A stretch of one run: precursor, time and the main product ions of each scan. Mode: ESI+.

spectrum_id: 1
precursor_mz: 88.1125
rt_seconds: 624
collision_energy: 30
mz: [56.050, 69.071, 70.066, 72.999]
intensity: [5, 4, 100, 11]

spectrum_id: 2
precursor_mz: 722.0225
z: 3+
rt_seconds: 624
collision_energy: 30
mz: [187.072, 213.088, 247.127, 276.169, 293.938, 300.123, 306.775, 341.147, 363.204, 553.395, 697.343, 786.936, 867.414, 867.899, 916.455, 1031.492, 1044.496, 1243.566]
intensity: [32, 48, 91, 100, 28, 27, 25, 61, 65, 25, 55, 29, 45, 40, 35, 71, 38, 35]

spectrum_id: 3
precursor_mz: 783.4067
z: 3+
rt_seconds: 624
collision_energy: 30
mz: [191.119, 197.128, 201.087, 243.134, 249.125, 270.107, 272.088, 277.116, 290.099, 385.137, 403.141, 516.236, 699.387, 870.961, 871.473, 879.979, 914.483, 914.980, 935.480, 935.993, 936.489, 957.010, 957.512, 958.022, 971.004, 971.521, 972.005, 1000.497, 1030.544, 1031.050, 1044.562, 1045.036, 1198.649, 1217.651, 1345.741, 1346.688]
intensity: [15, 43, 26, 100, 23, 18, 39, 28, 52, 43, 55, 36, 14, 15, 17, 14, 17, 17, 33, 26, 17, 34, 30, 19, 49, 48, 25, 14, 14, 15, 22, 24, 19, 18, 14, 17]

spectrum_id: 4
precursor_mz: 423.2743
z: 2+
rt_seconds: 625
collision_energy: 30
mz: [73.029, 80.055, 80.557, 87.045, 89.060, 90.064, 102.068, 111.073, 124.081, 124.582, 133.086, 146.094, 155.099, 168.107, 177.113, 199.125, 273.593, 305.075, 446.365]
intensity: [7, 22, 3, 10, 100, 3, 17, 4, 11, 3, 76, 9, 9, 5, 21, 4, 3, 3, 3]

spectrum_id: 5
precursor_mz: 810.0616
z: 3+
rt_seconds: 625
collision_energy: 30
mz: [191.118, 197.128, 201.087, 242.148, 243.134, 244.137, 249.125, 270.107, 272.088, 277.116, 290.099, 303.139, 375.192, 385.139, 403.144, 488.239, 516.238, 826.450, 834.439, 861.964, 871.475, 905.477, 905.968, 919.436, 926.992, 948.008, 948.506, 953.485, 962.003, 962.512, 975.472, 1035.526, 1036.538, 1100.573, 1328.681, 1456.726]
intensity: [18, 45, 32, 15, 100, 19, 30, 16, 35, 34, 54, 17, 15, 38, 60, 17, 35, 22, 18, 19, 15, 17, 15, 16, 18, 20, 32, 15, 34, 35, 19, 23, 16, 15, 17, 20]

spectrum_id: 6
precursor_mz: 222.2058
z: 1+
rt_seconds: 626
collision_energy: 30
mz: [58.066, 59.050, 108.088, 119.085, 135.080, 145.103, 149.023, 161.097, 177.127, 178.124]
intensity: [24, 34, 17, 26, 19, 20, 53, 24, 100, 56]

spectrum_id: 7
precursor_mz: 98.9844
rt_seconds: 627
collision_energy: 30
mz: [55.055, 70.066, 71.050, 71.999, 83.086, 90.863, 98.984]
intensity: [1, 1, 1, 1, 1, 1, 100]

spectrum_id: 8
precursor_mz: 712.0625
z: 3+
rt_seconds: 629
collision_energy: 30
mz: [155.082, 173.092, 186.124, 197.092, 201.087, 215.103, 228.134, 229.118, 240.134, 268.130, 276.156, 286.138, 300.157, 302.135, 377.206, 397.178, 415.185, 562.318, 641.379, 737.435, 737.948, 754.437, 754.929, 755.421, 810.957, 811.469, 854.429, 860.502, 861.005, 925.041, 925.548, 926.029, 960.533, 1095.604, 1280.730, 1554.632]
intensity: [24, 39, 38, 100, 32, 70, 32, 22, 44, 72, 32, 41, 24, 36, 23, 18, 45, 35, 17, 27, 17, 17, 17, 16, 56, 32, 20, 26, 27, 29, 20, 23, 27, 19, 39, 16]

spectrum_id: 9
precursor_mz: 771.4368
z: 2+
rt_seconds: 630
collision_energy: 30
mz: [120.081, 169.133, 170.137, 183.149, 197.128, 198.132, 201.122, 205.120, 211.145, 229.117, 284.160, 302.170, 303.174, 308.197, 466.255, 512.312, 585.336, 784.436, 903.498, 904.506, 931.514, 932.513, 984.591, 1002.561, 1003.584, 1004.589, 1030.563, 1031.567, 1032.566, 1127.631, 1212.727, 1213.728, 1214.726, 1240.720, 1241.715, 1242.695]
intensity: [7, 84, 6, 14, 90, 7, 5, 8, 15, 8, 6, 100, 11, 6, 5, 9, 7, 10, 19, 8, 34, 15, 5, 55, 29, 5, 51, 22, 5, 6, 83, 49, 9, 44, 29, 6]

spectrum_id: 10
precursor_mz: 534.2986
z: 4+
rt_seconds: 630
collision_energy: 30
mz: [147.020, 173.092, 183.112, 185.164, 186.124, 197.091, 201.087, 211.108, 228.134, 240.134, 268.131, 276.156, 397.170, 496.246, 558.931, 562.318, 719.424, 754.437, 810.965, 854.429]
intensity: [39, 90, 76, 41, 43, 81, 69, 38, 60, 80, 72, 41, 58, 47, 42, 70, 51, 100, 100, 57]

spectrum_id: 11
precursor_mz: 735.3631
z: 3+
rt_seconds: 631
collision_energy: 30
mz: [184.108, 209.092, 212.091, 216.096, 226.119, 229.118, 244.129, 246.146, 254.114, 341.147, 344.118, 359.155, 462.166, 733.274, 745.863, 750.307, 800.402, 814.386, 814.900, 815.407, 849.923, 850.440, 863.936, 864.442, 1052.547, 1053.519, 1112.583, 1183.641, 1184.646, 1211.587, 1212.588, 1254.661, 1255.674, 1324.693, 1341.691, 1342.709]
intensity: [22, 59, 26, 35, 100, 43, 35, 34, 22, 25, 22, 47, 34, 22, 37, 35, 40, 45, 43, 21, 26, 21, 27, 42, 22, 24, 28, 29, 22, 40, 25, 22, 26, 27, 55, 56]

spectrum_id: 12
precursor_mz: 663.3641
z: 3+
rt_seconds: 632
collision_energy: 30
mz: [169.098, 186.124, 197.091, 200.139, 214.119, 228.134, 270.145, 298.140, 327.204, 397.208, 399.190, 411.226, 454.231, 496.256, 525.311, 553.297, 732.408, 732.897, 780.920, 781.439, 796.397, 797.404, 831.452, 895.469, 896.474, 1008.539, 1009.571, 1107.602, 1108.617, 1164.637, 1165.617, 1166.639, 1263.689, 1264.711, 1392.736, 1560.813]
intensity: [43, 15, 21, 12, 100, 11, 11, 44, 12, 17, 20, 11, 12, 15, 12, 12, 13, 10, 24, 26, 48, 22, 10, 33, 14, 54, 23, 11, 11, 76, 31, 10, 25, 20, 10, 10]

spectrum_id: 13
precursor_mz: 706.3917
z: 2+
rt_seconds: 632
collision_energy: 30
mz: [109.106, 111.806, 129.102, 163.892, 168.741, 202.084, 212.091, 226.154, 227.186, 229.118, 246.146, 270.145, 369.179, 396.226, 414.232, 428.251, 440.213, 481.315, 509.311, 518.783, 525.299, 527.315, 553.297, 904.754, 967.517, 1001.587, 1189.067]
intensity: [25, 34, 100, 24, 23, 75, 37, 31, 26, 64, 29, 63, 97, 54, 35, 28, 58, 37, 57, 27, 34, 79, 30, 25, 28, 29, 34]

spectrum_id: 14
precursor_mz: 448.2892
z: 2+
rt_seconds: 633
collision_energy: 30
mz: [70.066, 71.086, 85.102, 86.097, 88.076, 97.065, 99.044, 109.066, 113.060, 132.102, 140.144, 149.023, 157.087, 169.133, 197.128, 214.142, 328.223, 342.189, 412.884, 427.278, 455.271, 456.277, 540.358, 541.921, 568.362, 569.352, 736.492, 737.473, 764.481, 815.938]
intensity: [100, 3, 6, 42, 5, 4, 3, 4, 4, 17, 4, 5, 4, 19, 9, 4, 5, 3, 4, 4, 19, 4, 30, 3, 81, 19, 21, 5, 6, 3]

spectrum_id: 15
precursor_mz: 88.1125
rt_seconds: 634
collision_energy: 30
mz: [56.050, 70.066, 72.999]
intensity: [3, 100, 9]

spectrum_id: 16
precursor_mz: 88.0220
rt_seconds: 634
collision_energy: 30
mz: [56.051, 60.082, 69.071, 70.066, 72.999]
intensity: [3, 3, 7, 100, 8]

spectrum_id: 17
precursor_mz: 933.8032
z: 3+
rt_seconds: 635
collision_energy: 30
mz: [215.138, 235.145, 253.118, 258.713, 263.138, 285.158, 326.347, 519.288, 529.446, 995.005, 1045.553, 1274.623, 1439.945, 1713.865, 1985.050, 2561.065]
intensity: [16, 100, 52, 13, 30, 20, 13, 14, 12, 15, 18, 14, 17, 14, 14, 18]

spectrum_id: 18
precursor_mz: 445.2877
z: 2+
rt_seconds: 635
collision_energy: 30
mz: [71.674, 73.029, 75.903, 80.055, 87.044, 88.076, 89.060, 93.874, 102.068, 103.206, 111.073, 112.626, 118.081, 124.081, 133.087, 134.088, 145.561, 146.094, 155.099, 169.087, 176.072, 177.113, 209.476, 219.384, 227.128, 265.055, 326.549, 341.584, 363.579, 712.700]
intensity: [6, 5, 3, 9, 11, 3, 100, 4, 16, 3, 3, 4, 3, 13, 71, 4, 4, 7, 7, 8, 3, 24, 4, 4, 4, 3, 4, 3, 3, 5]

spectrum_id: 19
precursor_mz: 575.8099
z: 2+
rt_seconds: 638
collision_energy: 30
mz: [84.081, 86.097, 89.060, 102.055, 120.081, 129.102, 140.647, 175.107, 182.596, 242.116, 249.125, 277.120, 278.121, 282.316, 341.183, 470.243, 488.250, 489.244, 559.320, 587.321, 601.331, 686.384, 761.403, 877.460]
intensity: [16, 37, 7, 10, 89, 20, 7, 24, 7, 7, 96, 100, 9, 9, 31, 9, 33, 11, 11, 39, 9, 21, 12, 12]

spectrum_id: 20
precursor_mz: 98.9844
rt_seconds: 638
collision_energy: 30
mz: [70.066, 71.050, 83.086, 98.984]
intensity: [1, 1, 1, 100]

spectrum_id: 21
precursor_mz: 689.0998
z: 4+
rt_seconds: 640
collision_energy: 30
mz: [216.099, 229.118, 246.146, 287.151, 550.321, 627.810, 628.332, 632.793, 636.310, 636.812, 641.810, 665.338, 666.349, 680.688, 681.025, 682.376, 692.859, 693.361, 711.690, 717.378, 720.707, 721.019, 726.373, 726.703, 727.042, 765.404, 793.446, 864.466, 908.456, 909.469, 1021.015, 1075.556, 1080.558, 1089.575, 1211.587, 1212.588]
intensity: [26, 25, 21, 38, 28, 38, 22, 26, 49, 42, 22, 100, 31, 41, 38, 30, 30, 19, 20, 28, 23, 19, 81, 77, 47, 34, 20, 24, 33, 22, 30, 19, 22, 23, 41, 27]

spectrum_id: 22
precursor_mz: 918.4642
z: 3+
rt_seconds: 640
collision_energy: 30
mz: [287.151, 304.178, 550.321, 627.809, 628.302, 636.306, 636.812, 637.316, 641.302, 641.795, 650.314, 650.818, 665.338, 666.349, 682.376, 692.859, 693.361, 875.441, 908.452, 909.469, 983.555, 1021.015, 1053.519, 1080.558, 1112.583, 1124.576, 1125.077, 1183.641, 1184.646, 1211.587, 1254.661, 1341.681, 1342.689, 1343.689, 1454.777, 1455.777]
intensity: [16, 16, 24, 40, 29, 40, 35, 18, 22, 24, 16, 22, 84, 29, 16, 20, 17, 19, 37, 31, 28, 17, 16, 15, 16, 26, 20, 28, 22, 26, 26, 100, 49, 30, 25, 18]

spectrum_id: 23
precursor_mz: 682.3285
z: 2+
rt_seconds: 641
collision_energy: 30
mz: [101.072, 102.055, 126.200, 129.102, 136.076, 154.098, 155.082, 159.093, 172.109, 182.092, 183.077, 187.086, 200.101, 226.154, 227.157, 244.166, 260.196, 311.133, 312.119, 329.144, 357.251, 358.253, 413.146, 417.142, 470.204, 498.202, 528.177, 612.246, 727.267, 728.271, 734.405, 890.320, 892.794, 989.373, 1075.456, 1291.184]
intensity: [11, 20, 6, 100, 19, 9, 25, 53, 26, 17, 10, 7, 11, 96, 6, 11, 34, 13, 8, 9, 96, 14, 6, 17, 9, 11, 10, 6, 30, 13, 7, 26, 6, 13, 6, 6]

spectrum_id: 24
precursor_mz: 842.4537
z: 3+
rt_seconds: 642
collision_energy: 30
mz: [185.164, 186.124, 197.091, 200.139, 201.087, 215.103, 228.134, 229.118, 240.134, 268.131, 286.137, 287.142, 302.135, 311.122, 397.170, 415.184, 416.190, 514.252, 793.467, 808.430, 851.500, 851.995, 893.477, 933.531, 934.045, 935.482, 936.486, 950.504, 953.513, 1006.535, 1082.548, 1098.533, 1112.126, 1245.606, 1353.743, 1486.766]
intensity: [18, 37, 87, 15, 31, 69, 28, 20, 40, 87, 72, 16, 38, 43, 22, 100, 15, 55, 17, 17, 16, 28, 15, 15, 16, 27, 15, 15, 23, 21, 18, 21, 21, 17, 15, 18]

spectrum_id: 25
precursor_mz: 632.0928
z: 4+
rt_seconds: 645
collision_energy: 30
mz: [197.091, 203.632, 204.844, 240.134, 267.056, 268.127, 291.902, 300.162, 341.548, 374.951, 584.866, 671.386, 951.144, 2273.887, 2273.990]
intensity: [75, 54, 61, 69, 66, 100, 61, 69, 61, 60, 77, 71, 66, 73, 80]

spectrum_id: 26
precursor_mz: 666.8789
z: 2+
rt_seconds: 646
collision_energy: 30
mz: [129.102, 136.076, 157.134, 185.128, 197.128, 199.181, 204.134, 242.151, 243.156, 244.093, 278.112, 285.195, 298.214, 310.213, 313.188, 315.131, 388.254, 391.195, 398.276, 407.159, 411.194, 426.274, 428.209, 461.169, 478.195, 517.296, 574.254, 591.277, 631.346, 687.340, 794.402, 795.400, 907.470, 908.482, 1020.582, 1091.591]
intensity: [41, 7, 15, 25, 24, 8, 28, 100, 11, 11, 16, 15, 9, 8, 56, 34, 7, 7, 13, 13, 7, 18, 12, 10, 22, 10, 9, 12, 7, 8, 23, 8, 11, 8, 8, 7]

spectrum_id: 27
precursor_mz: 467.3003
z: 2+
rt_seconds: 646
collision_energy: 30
mz: [67.063, 72.956, 80.055, 84.567, 87.045, 89.060, 92.693, 100.231, 102.068, 124.081, 124.267, 133.086, 144.618, 146.094, 155.099, 177.113, 210.073, 277.879, 294.661, 431.158]
intensity: [3, 4, 8, 4, 11, 100, 3, 3, 18, 12, 3, 85, 3, 5, 8, 25, 4, 4, 4, 3]

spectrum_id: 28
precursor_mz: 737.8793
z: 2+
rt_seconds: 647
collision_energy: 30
mz: [120.081, 143.119, 166.087, 171.113, 201.122, 202.127, 229.118, 230.121, 234.882, 253.118, 255.135, 286.143, 300.157, 301.161, 302.100, 407.237, 417.125, 424.270, 565.314, 628.377, 758.423, 775.449, 776.454, 777.434, 904.470, 961.503, 962.529, 963.505, 1058.531, 1076.543, 1077.542, 1078.540, 1175.576, 1176.605, 1246.649, 1247.652]
intensity: [5, 17, 7, 14, 88, 6, 93, 9, 5, 4, 4, 10, 65, 10, 9, 9, 4, 5, 11, 4, 6, 100, 41, 5, 5, 49, 23, 5, 4, 53, 25, 4, 14, 9, 12, 6]

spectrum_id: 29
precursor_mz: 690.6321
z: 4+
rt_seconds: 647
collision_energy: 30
mz: [197.128, 228.134, 242.152, 270.145, 283.177, 298.140, 397.208, 454.231, 496.250, 553.309, 611.284, 630.369, 632.355, 744.410, 745.419, 780.920, 781.432, 781.935, 796.399, 797.401, 831.452, 831.953, 857.493, 895.456, 896.466, 958.531, 985.547, 1008.533, 1009.564, 1107.637, 1164.637, 1165.661, 1263.688, 1264.711, 1560.824, 1561.863]
intensity: [32, 12, 19, 13, 27, 47, 15, 13, 23, 14, 15, 23, 16, 40, 14, 58, 33, 17, 100, 32, 14, 15, 21, 57, 32, 20, 13, 60, 34, 15, 75, 39, 18, 15, 28, 24]

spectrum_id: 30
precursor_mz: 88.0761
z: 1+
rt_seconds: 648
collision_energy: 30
mz: [68.050, 69.071, 70.066, 72.999, 88.076]
intensity: [1, 2, 27, 3, 100]

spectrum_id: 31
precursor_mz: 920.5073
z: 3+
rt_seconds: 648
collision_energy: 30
mz: [197.128, 242.152, 283.177, 298.140, 384.223, 397.208, 496.256, 504.784, 531.288, 630.367, 744.417, 745.419, 780.941, 781.417, 796.398, 797.396, 857.488, 858.494, 895.455, 896.469, 958.532, 959.542, 985.547, 1008.534, 1009.565, 1164.635, 1165.656, 1199.676, 1263.676, 1264.711, 1392.736, 1560.820, 1561.865, 1562.870, 1661.850, 1662.879]
intensity: [17, 19, 49, 48, 14, 16, 29, 14, 13, 36, 30, 16, 19, 15, 97, 30, 30, 14, 62, 36, 43, 28, 19, 64, 31, 93, 51, 19, 30, 21, 15, 100, 84, 29, 21, 19]

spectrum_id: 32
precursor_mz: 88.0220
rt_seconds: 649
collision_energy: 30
mz: [56.050, 69.071, 70.066, 72.999]
intensity: [3, 7, 100, 10]

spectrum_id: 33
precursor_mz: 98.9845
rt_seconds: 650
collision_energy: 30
mz: [55.055, 56.050, 70.066, 71.050, 83.086, 98.984]
intensity: [1, 1, 1, 1, 1, 100]

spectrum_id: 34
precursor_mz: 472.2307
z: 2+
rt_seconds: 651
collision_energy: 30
mz: [69.071, 70.066, 76.022, 84.045, 86.097, 87.101, 90.056, 114.055, 183.149, 203.139, 211.145, 217.064, 244.093, 280.129, 314.116, 315.133, 326.168, 327.176, 343.194, 429.177, 454.231, 455.234, 497.275, 525.265, 557.243, 628.273]
intensity: [4, 12, 30, 3, 100, 4, 24, 19, 11, 7, 6, 4, 7, 3, 8, 8, 27, 3, 7, 5, 23, 4, 4, 12, 6, 4]

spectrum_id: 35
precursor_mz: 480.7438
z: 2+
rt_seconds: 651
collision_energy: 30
mz: [69.071, 70.066, 70.763, 71.705, 76.022, 86.097, 90.056, 114.055, 115.519, 165.093, 197.117, 217.064, 280.005, 314.116, 315.132, 326.168, 429.177, 454.232, 525.265, 907.548, 929.379]
intensity: [10, 8, 6, 10, 25, 100, 26, 24, 6, 7, 7, 8, 8, 8, 8, 25, 10, 27, 17, 7, 9]

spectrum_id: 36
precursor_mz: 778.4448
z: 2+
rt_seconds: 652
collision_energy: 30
mz: [120.081, 129.102, 169.133, 170.137, 183.150, 197.128, 198.132, 211.142, 219.132, 229.118, 298.175, 308.197, 316.185, 317.190, 466.255, 501.796, 526.329, 585.336, 713.856, 784.430, 903.516, 931.506, 932.504, 984.580, 1002.577, 1003.572, 1030.578, 1031.574, 1032.593, 1127.623, 1212.705, 1213.713, 1214.713, 1240.697, 1241.702, 1242.734]
intensity: [11, 9, 92, 9, 17, 100, 6, 19, 10, 10, 13, 8, 75, 9, 9, 9, 9, 5, 6, 9, 19, 35, 9, 7, 54, 31, 52, 29, 7, 10, 99, 63, 14, 53, 27, 7]

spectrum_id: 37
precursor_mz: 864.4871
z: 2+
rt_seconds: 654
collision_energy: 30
mz: [159.112, 169.133, 183.150, 187.108, 197.128, 211.143, 266.151, 267.155, 284.161, 308.197, 337.224, 365.221, 383.231, 407.267, 466.252, 488.269, 515.793, 564.322, 698.410, 784.432, 903.512, 904.495, 931.504, 932.506, 1002.576, 1003.567, 1030.579, 1031.582, 1212.707, 1213.706, 1214.708, 1240.700, 1241.695, 1242.730, 1408.852, 1409.849]
intensity: [19, 48, 11, 31, 41, 16, 79, 11, 41, 9, 10, 20, 12, 11, 14, 41, 9, 11, 8, 12, 24, 8, 43, 15, 66, 28, 84, 43, 80, 46, 11, 100, 53, 12, 15, 9]

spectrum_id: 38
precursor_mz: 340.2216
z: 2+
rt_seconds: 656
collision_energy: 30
mz: [58.066, 59.050, 67.055, 69.071, 70.720, 72.082, 89.061, 97.065, 98.097, 100.076, 109.101, 113.060, 114.092, 116.071, 123.080, 125.097, 131.071, 137.096, 138.091, 153.090, 158.117, 159.121, 176.129, 210.148, 221.345, 398.253, 416.263, 556.919, 660.467]
intensity: [5, 24, 5, 9, 9, 8, 14, 16, 13, 4, 6, 10, 3, 23, 7, 10, 6, 6, 4, 11, 100, 7, 11, 4, 3, 4, 16, 3, 4]

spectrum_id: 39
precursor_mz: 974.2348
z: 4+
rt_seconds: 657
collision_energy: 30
mz: [302.150, 500.222, 518.231, 637.300, 665.306, 853.459, 862.423, 911.450, 977.439, 1029.484, 1077.230, 1077.557, 1077.901, 1078.203, 1078.573, 1090.531, 1092.549, 1101.075, 1101.578, 1102.064, 1102.584, 1126.259, 1126.582, 1126.904, 1158.593, 1159.079, 1159.604, 1160.091, 1205.555, 1206.563, 1333.655, 1334.672, 1335.644, 1464.724, 1465.732, 1577.734]
intensity: [24, 24, 66, 24, 47, 27, 76, 22, 31, 41, 38, 67, 48, 26, 27, 46, 28, 78, 100, 50, 39, 23, 28, 29, 39, 26, 34, 30, 67, 32, 49, 32, 30, 64, 63, 23]

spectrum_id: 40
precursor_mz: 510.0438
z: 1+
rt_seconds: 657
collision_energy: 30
mz: [70.020, 72.938, 97.889, 105.863, 168.970, 171.092, 186.979, 192.011, 211.977, 217.042, 218.028, 222.980, 230.012, 240.990, 254.969, 260.023, 271.019, 284.061, 285.067, 289.028, 300.958, 307.039, 321.056, 363.047, 437.189]
intensity: [33, 6, 5, 6, 18, 7, 20, 14, 9, 10, 7, 30, 11, 59, 17, 47, 14, 24, 24, 100, 17, 33, 8, 8, 7]

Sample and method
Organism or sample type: Homo sapiens
Acquired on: Agilent 6545 QTOF
Genotype: control (empty vector)
Extract: 80% methanol
Material: breast cancer cells
Strain: MDA-MB-231
Sample: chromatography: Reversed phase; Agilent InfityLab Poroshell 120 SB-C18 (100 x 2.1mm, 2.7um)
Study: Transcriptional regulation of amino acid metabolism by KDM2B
